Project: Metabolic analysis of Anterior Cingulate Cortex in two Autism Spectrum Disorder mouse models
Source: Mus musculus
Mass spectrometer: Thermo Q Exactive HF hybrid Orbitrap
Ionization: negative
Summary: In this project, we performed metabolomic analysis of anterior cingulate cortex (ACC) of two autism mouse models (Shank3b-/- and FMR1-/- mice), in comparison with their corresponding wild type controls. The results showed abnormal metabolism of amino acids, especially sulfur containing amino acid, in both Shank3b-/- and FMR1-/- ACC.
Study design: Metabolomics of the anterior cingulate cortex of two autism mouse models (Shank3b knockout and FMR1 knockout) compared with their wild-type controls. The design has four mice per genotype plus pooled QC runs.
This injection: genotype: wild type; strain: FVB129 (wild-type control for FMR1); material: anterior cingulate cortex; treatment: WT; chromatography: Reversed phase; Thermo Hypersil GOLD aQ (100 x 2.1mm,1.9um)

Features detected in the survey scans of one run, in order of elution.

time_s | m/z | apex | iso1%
506 | 115.916 | 8.8e4 | -
507 | 235.912 | 1.5e5 | -
507 | 235.988 | 1.4e5 | -
508 | 115.944 | 1.9e5 | -
510 | 235.040 | 1.3e5 | -
510 | 116.951 | 1.5e5 | 12
511 | 115.916 | 8.6e4 | -
512 | 235.045 | 7.5e4 | -
512 | 116.906 | 1.5e5 | 12
513 | 236.035 | 9.0e4 | -
513 | 255.161 | 7.5e4 | -
513 | 319.134 | 7.7e4 | -
513 | 115.916 | 8.6e4 | -
513 | 277.123 | 8.4e4 | -
514 | 115.944 | 1.8e5 | -
514 | 235.987 | 1.4e5 | -
514 | 183.103 | 8.9e4 | -
515 | 235.911 | 1.6e5 | -
516 | 234.914 | 1.1e5 | -
516 | 116.934 | 7.5e4 | -
517 | 235.988 | 1.5e5 | -
517 | 235.908 | 1.8e5 | -
517 | 234.911 | 1.2e5 | -
518 | 115.916 | 8.8e4 | -
518 | 115.942 | 1.1e5 | -
519 | 173.119 | 2.6e5 | -
520 | 115.943 | 1.9e5 | -
520 | 235.041 | 1.3e5 | -
520 | 235.905 | 1.3e5 | -
520 | 234.908 | 7.8e4 | -
521 | 115.899 | 1.9e5 | -
521 | 116.907 | 1.5e5 | -
521 | 236.043 | 1.4e5 | -
521 | 235.045 | 7.5e4 | -
522 | 115.944 | 1.9e5 | -
522 | 116.952 | 1.4e5 | -
522 | 197.119 | 6.9e4 | -
523 | 227.038 | 8.3e4 | -
523 | 116.933 | 7.5e4 | -
523 | 225.008 | 1.5e5 | -
